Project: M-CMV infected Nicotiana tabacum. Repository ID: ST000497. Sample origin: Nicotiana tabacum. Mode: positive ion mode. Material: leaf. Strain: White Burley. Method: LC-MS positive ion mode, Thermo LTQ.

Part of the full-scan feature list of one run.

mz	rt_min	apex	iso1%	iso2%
619.6	5.50	5.1e4	-	-
819.7	5.50	4.4e4	62	-
916.1	5.50	2.1e4	-	-
856.8	5.50	2.1e4	-	-
641.7	5.50	2.0e4	-	-
642.8	5.50	1.6e4	-	-
417.3	5.50	1.4e4	-	-
674.6	5.50	1.3e4	-	-
946.9	5.50	1.3e4	-	-
683.8	5.50	1.3e4	-	-
845.8	5.51	6.3e4	60	-
794.3	5.51	6.1e4	58	-
317.3	5.51	5.4e4	-	-
426.2	5.51	5.3e4	-	-
328.3	5.51	3.6e4	-	-
839.9	5.51	3.2e4	77	-
327.4	5.51	3.0e4	-	-
779.8	5.51	3.0e4	-	-
877.8	5.51	2.7e4	-	-
965.6	5.51	2.6e4	-	-
394.3	5.51	2.5e4	-	-
610.4	5.51	2.5e4	-	-
478.4	5.51	2.4e4	37	-
741.4	5.51	2.2e4	49	-
963.5	5.51	2.0e4	-	-
709.7	5.51	1.9e4	52	-
666.5	5.51	1.6e4	-	-
553.8	5.52	4.9e4	-	-
600.7	5.52	4.8e4	-	-
393.4	5.52	4.3e4	-	-
881.7	5.52	4.0e4	-	-
554.9	5.52	3.4e4	56	-
659.6	5.52	3.3e4	-	-
814.6	5.52	2.2e4	-	-
898.8	5.52	2.0e4	-	-
855.4	5.52	1.8e4	-	-
707.7	5.52	1.6e4	-	-
655.3	5.52	6.6e4	-	-
384.3	5.52	5.0e4	-	-
539.5	5.52	4.7e4	48	-
565.4	5.52	3.4e4	-	-
859.8	5.52	3.2e4	81	-
428.3	5.52	3.0e4	-	-
679.7	5.52	2.8e4	61	-
623.6	5.52	2.7e4	52	-
793.7	5.52	2.6e4	-	-
584.4	5.52	2.6e4	-	-
922.9	5.52	2.0e4	-	-
445.4	5.52	1.9e4	-	-
640.6	5.52	1.8e4	-	-
671.9	5.52	1.8e4	-	-
433.5	5.52	1.6e4	-	-
740.5	5.52	1.6e4	-	-
684.6	5.52	1.6e4	-	-
596.6	5.52	1.5e4	-	-
811.6	5.52	1.5e4	-	-
728.2	5.52	1.5e4	-	-
919.1	5.52	1.4e4	-	-
959.6	5.52	1.3e4	-	-
407.5	5.52	1.3e4	-	-
896.7	5.52	1.3e4	-	-
616.6	5.52	1.3e4	-	-
880.0	5.53	7.2e4	-	-
677.7	5.53	5.6e4	65	-
423.4	5.53	5.4e4	-	-
718.2	5.53	5.1e4	-	-
278.5	5.53	3.9e4	-	-
534.2	5.53	3.7e4	-	-
546.6	5.53	3.4e4	33	-
445.6	5.53	2.6e4	-	-
837.8	5.53	2.4e4	-	-
502.5	5.53	2.3e4	-	-
160.4	5.53	2.2e4	-	-
590.6	5.53	2.1e4	47	-
551.7	5.53	1.9e4	-	-
458.5	5.53	1.8e4	-	-
536.2	5.53	1.3e4	-	-
362.3	5.53	1.3e4	-	-
375.5	5.54	5.4e4	-	-
780.7	5.54	4.7e4	56	-
691.7	5.54	4.3e4	64	-
842.3	5.54	3.4e4	53	-
685.8	5.54	2.9e4	-	-
376.5	5.54	2.6e4	-	-
228.3	5.54	2.4e4	-	-
836.8	5.54	2.4e4	-	-
818.7	5.54	2.1e4	-	-
193.0	5.54	1.6e4	-	-
824.9	5.54	1.5e4	-	-
463.5	5.54	1.4e4	-	-
688.5	5.54	1.3e4	-	-
400.4	5.54	1.3e4	-	-
414.4	5.54	1.3e4	-	-
815.8	5.54	4.5e4	48	-
664.1	5.54	3.5e4	-	-
917.6	5.54	2.5e4	-	-
686.4	5.54	2.4e4	60	-
689.6	5.54	1.6e4	-	-
776.6	5.54	1.4e4	-	-
585.6	5.55	4.1e4	29	-
583.5	5.55	3.2e4	-	-
599.6	5.55	2.8e4	-	-
810.4	5.55	2.5e4	-	-
172.2	5.55	1.9e4	-	-
565.7	5.55	1.9e4	-	-
870.2	5.55	1.3e4	-	-
288.2	5.56	3.7e4	-	-
399.5	5.56	2.2e4	-	-
703.6	5.57	3.9e4	51	-
352.4	5.57	2.7e4	-	-
698.4	5.57	2.2e4	-	-
343.4	5.57	1.9e4	-	-
891.6	5.57	1.8e4	-	-
893.7	5.57	1.7e4	-	-
392.2	5.57	1.4e4	-	-
677.7	5.57	2.4e4	-	-
623.0	5.57	1.6e4	-	-
973.5	5.57	1.4e4	-	-
580.5	5.57	1.3e4	-	-
319.6	5.58	5.9e4	-	-
905.8	5.58	2.9e4	-	-
344.2	5.58	2.8e4	-	-
840.6	5.58	2.4e4	-	-
425.4	5.58	2.1e4	-	-
422.3	5.58	1.9e4	-	-
393.3	5.58	1.9e4	-	-
971.8	5.58	1.4e4	-	-
873.7	5.58	1.4e4	-	-
738.6	5.58	1.4e4	-	-
615.7	5.58	1.3e4	-	-
719.7	5.59	5.1e4	48	-
627.3	5.59	4.1e4	-	-
380.3	5.59	3.3e4	-	-
761.6	5.59	2.9e4	-	-
714.4	5.59	2.7e4	-	-
768.5	5.59	1.7e4	-	-
801.7	5.59	4.5e4	60	-
937.9	5.59	3.7e4	-	-
606.5	5.59	3.2e4	59	-
924.8	5.59	1.9e4	-	-
493.7	5.59	1.7e4	-	-
843.8	5.60	7.1e4	60	-
271.4	5.60	6.9e4	-	-
95.2	5.60	3.8e4	-	-
255.3	5.60	3.7e4	-	-
838.3	5.60	2.4e4	60	-
834.0	5.60	1.7e4	-	-
920.0	5.60	1.3e4	-	-
337.3	5.61	5.3e4	29	-
522.5	5.61	5.3e4	36	-
905.3	5.61	4.7e4	-	-
854.1	5.61	4.4e4	-	-
315.3	5.61	4.1e4	-	-
890.8	5.61	3.2e4	-	-
859.0	5.61	2.8e4	-	-
793.5	5.61	2.8e4	-	-
729.7	5.61	2.7e4	-	-
787.8	5.61	2.7e4	69	-
605.8	5.61	2.4e4	-	-
975.5	5.61	2.4e4	-	-
794.7	5.61	2.4e4	-	-
821.9	5.61	2.4e4	-	-
785.5	5.61	2.3e4	-	-
762.3	5.61	2.3e4	-	-
611.4	5.61	2.3e4	-	-
874.1	5.61	2.1e4	-	-
784.2	5.61	2.0e4	-	-
712.5	5.61	1.9e4	62	-
733.8	5.61	1.9e4	54	-
841.7	5.61	1.9e4	71	-
856.9	5.61	1.8e4	-	-
431.4	5.61	1.8e4	-	-
515.6	5.61	1.7e4	-	-
277.4	5.61	1.7e4	-	-
837.6	5.61	1.7e4	-	-
985.6	5.61	1.6e4	91	-
368.4	5.61	1.6e4	-	-
922.9	5.61	1.5e4	-	-
644.6	5.61	1.4e4	-	-
643.4	5.61	1.3e4	-	-
927.9	5.61	1.3e4	-	-
327.3	5.62	7.5e4	-	-
159.0	5.62	6.8e4	-	-
351.4	5.62	6.6e4	-	-
305.1	5.62	5.7e4	-	-
715.7	5.62	5.1e4	69	-
313.4	5.62	5.0e4	-	-
725.7	5.62	5.0e4	43	-
812.7	5.62	4.3e4	-	-
849.9	5.62	3.8e4	56	-
335.2	5.62	3.8e4	-	-
794.0	5.62	3.7e4	-	-
799.7	5.62	3.5e4	-	-
291.3	5.62	3.4e4	-	-
865.7	5.62	3.2e4	75	-
627.9	5.62	3.0e4	-	-
413.5	5.62	3.0e4	-	-
878.9	5.62	2.9e4	-	-
949.7	5.62	2.8e4	-	-
987.6	5.62	2.6e4	76	-
710.3	5.62	2.6e4	48	-
629.9	5.62	2.6e4	-	-
706.9	5.62	2.5e4	-	-
137.0	5.62	2.3e4	-	-
688.6	5.62	2.2e4	-	-
882.8	5.62	2.2e4	-	-
797.7	5.62	2.2e4	-	-
499.5	5.62	2.1e4	-	-
628.9	5.62	2.0e4	-	-
892.6	5.62	1.9e4	-	-
365.4	5.62	1.8e4	-	-
814.7	5.62	1.8e4	-	-
611.8	5.62	1.7e4	-	-
914.5	5.62	1.7e4	-	-
947.8	5.62	1.7e4	-	-
612.7	5.62	1.7e4	-	-
919.5	5.62	1.7e4	-	-
481.4	5.62	1.5e4	-	-
693.7	5.62	1.4e4	-	-
482.4	5.62	1.3e4	-	-
894.4	5.62	1.3e4	-	-
863.7	5.62	6.8e4	37	-
834.7	5.62	3.4e4	-	-
851.9	5.62	3.3e4	85	-
468.5	5.62	2.8e4	34	-
940.8	5.62	2.4e4	77	-
424.4	5.62	2.3e4	-	-
868.6	5.62	2.0e4	-	-
948.7	5.62	1.8e4	-	-
691.7	5.62	1.8e4	-	-
895.6	5.62	1.7e4	-	-
870.9	5.62	1.7e4	-	-
923.8	5.62	1.5e4	-	-
520.4	5.62	1.2e4	-	-
991.8	5.63	6.6e4	57	30
292.3	5.63	5.5e4	-	-
829.8	5.63	4.4e4	-	-
297.3	5.63	2.7e4	-	-
341.5	5.63	2.2e4	-	-
856.3	5.63	1.8e4	-	-
828.8	5.63	1.7e4	-	-
385.4	5.63	1.7e4	-	-
730.8	5.63	1.5e4	-	-
340.4	5.63	1.4e4	-	-
783.0	5.63	1.3e4	-	-
894.8	5.63	1.3e4	-	-
259.3	5.64	7.5e4	-	-
336.3	5.64	3.9e4	-	-
822.8	5.64	2.1e4	-	-
757.8	5.65	2.8e4	-	-
796.6	5.65	2.4e4	-	-
726.4	5.65	1.9e4	-	-
743.7	5.65	7.3e4	44	-
346.2	5.65	7.3e4	-	-
731.7	5.65	4.9e4	39	-
427.3	5.65	3.0e4	-	-
350.4	5.65	2.9e4	-	-
989.8	5.65	2.7e4	-	-
873.8	5.65	1.5e4	-	-
736.9	5.65	1.4e4	-	-
443.7	5.66	6.2e4	-	-
613.6	5.66	1.8e4	-	-
355.4	5.66	1.7e4	-	-
739.1	5.66	1.7e4	-	-
913.8	5.66	1.6e4	-	-
272.3	5.67	5.6e4	-	-
330.3	5.67	3.7e4	-	-
449.5	5.67	3.3e4	-	-
295.0	5.67	3.0e4	-	-
450.6	5.67	1.8e4	-	-
277.3	5.67	1.6e4	-	-
614.6	5.67	1.4e4	-	-
953.8	5.68	6.5e4	-	-
916.5	5.68	3.9e4	-	-
339.5	5.68	2.6e4	-	-
345.7	5.68	2.0e4	-	-
756.5	5.68	1.9e4	-	-
859.2	5.68	1.8e4	-	-
541.4	5.68	1.5e4	-	-
490.4	5.68	1.4e4	-	-
950.7	5.68	1.3e4	-	-
718.0	5.68	1.3e4	-	-
94.1	5.68	1.3e4	-	-
296.1	5.68	2.8e4	-	-
760.0	5.68	2.5e4	-	-
716.2	5.68	2.0e4	-	-
288.4	5.68	1.9e4	-	-
669.9	5.68	1.9e4	-	-
838.7	5.68	1.6e4	-	-
670.8	5.68	1.4e4	-	-
417.5	5.69	5.4e4	32	-
792.5	5.69	4.4e4	-	-
931.8	5.69	3.0e4	-	-
122.3	5.69	2.2e4	-	-
989.9	5.69	2.1e4	-	-
665.6	5.69	2.0e4	-	-
187.2	5.69	1.6e4	-	-
983.6	5.69	1.5e4	54	-
753.6	5.69	1.4e4	-	-
394.5	5.69	1.3e4	-	-
999.2	5.69	1.3e4	-	-
349.5	5.70	4.1e4	-	-
797.8	5.70	3.7e4	70	-
789.9	5.70	2.1e4	-	-
585.6	5.70	1.7e4	-	-
689.5	5.70	1.3e4	-	-
300.5	5.71	5.1e4	-	-
322.5	5.71	3.2e4	-	-
780.2	5.71	3.2e4	60	-
584.7	5.71	2.4e4	-	-
381.5	5.71	2.0e4	-	-
567.5	5.71	2.0e4	-	-
857.8	5.71	1.9e4	-	-
879.0	5.71	1.9e4	-	-
924.8	5.71	1.5e4	-	-
952.9	5.71	1.5e4	-	-
938.6	5.71	1.4e4	-	-
298.3	5.71	2.6e4	-	-
768.0	5.71	1.8e4	-	-
855.2	5.71	1.7e4	-	-
668.7	5.71	1.6e4	-	-
807.9	5.71	1.5e4	-	-
809.8	5.71	1.3e4	-	-
910.7	5.72	6.0e4	55	27
824.6	5.72	5.0e4	55	-
907.1	5.72	2.6e4	-	-
699.0	5.72	2.6e4	-	-
623.6	5.72	2.4e4	-	-
918.8	5.72	1.7e4	-	-
599.4	5.72	1.5e4	-	-
940.2	5.72	1.4e4	-	-
994.0	5.72	1.3e4	-	-
811.8	5.72	1.3e4	-	-
311.4	5.73	5.9e4	26	-
278.5	5.73	5.4e4	-	-
975.1	5.73	2.1e4	-	-
233.2	5.73	1.9e4	-	-
764.1	5.73	1.4e4	-	-
992.1	5.73	1.3e4	-	-
317.3	5.73	5.6e4	-	-
904.3	5.73	4.8e4	-	-
823.8	5.73	3.8e4	-	-
568.0	5.73	3.8e4	-	-
874.7	5.73	3.6e4	-	-
334.3	5.73	3.6e4	-	-
704.2	5.73	3.6e4	-	-
881.9	5.73	3.4e4	-	-
826.7	5.73	2.5e4	-	-
969.9	5.73	2.0e4	68	-
600.6	5.73	1.8e4	-	-
569.9	5.73	1.5e4	-	-
924.5	5.73	1.5e4	-	-
840.3	5.73	1.5e4	-	-
746.8	5.73	1.5e4	-	-
449.4	5.73	1.4e4	-	-
718.4	5.73	1.3e4	-	-
686.3	5.74	6.6e4	60	27
834.4	5.74	5.5e4	54	-
854.0	5.74	3.0e4	-	-
227.1	5.74	2.8e4	-	-
568.9	5.74	2.4e4	-	-
629.9	5.74	1.5e4	-	-
968.8	5.74	1.3e4	-	-
705.8	5.75	4.9e4	-	-
917.9	5.75	3.4e4	33	-
828.8	5.75	3.3e4	-	-
906.1	5.75	2.8e4	-	-
448.2	5.75	2.4e4	-	-
665.4	5.75	2.3e4	-	-
796.1	5.75	2.0e4	-	-
914.5	5.75	1.5e4	-	-
997.4	5.75	1.4e4	-	-
783.7	5.75	6.3e4	60	-
786.8	5.75	3.6e4	-	-
823.2	5.75	2.9e4	-	-
295.2	5.75	2.4e4	-	-
610.5	5.75	2.4e4	-	-
846.7	5.75	2.2e4	-	-
970.3	5.75	2.2e4	-	-
929.8	5.75	1.7e4	-	-
973.4	5.75	1.4e4	-	-
636.7	5.76	3.2e4	-	-
299.3	5.76	3.0e4	-	-
882.5	5.76	2.4e4	72	-
821.8	5.76	2.3e4	-	-
609.4	5.76	2.3e4	-	-
878.2	5.76	2.3e4	-	-
999.6	5.76	2.0e4	-	-
897.9	5.76	1.8e4	-	-
756.3	5.76	1.7e4	-	-
747.6	5.76	1.5e4	75	-
761.8	5.76	1.4e4	60	-
989.5	5.76	1.3e4	-	-
771.8	5.77	6.0e4	-	-
853.7	5.77	2.8e4	-	-
709.2	5.77	2.4e4	34	-
861.7	5.77	2.3e4	-	-
981.0	5.77	2.1e4	80	-
422.3	5.77	2.1e4	-	-
607.6	5.77	1.8e4	-	-
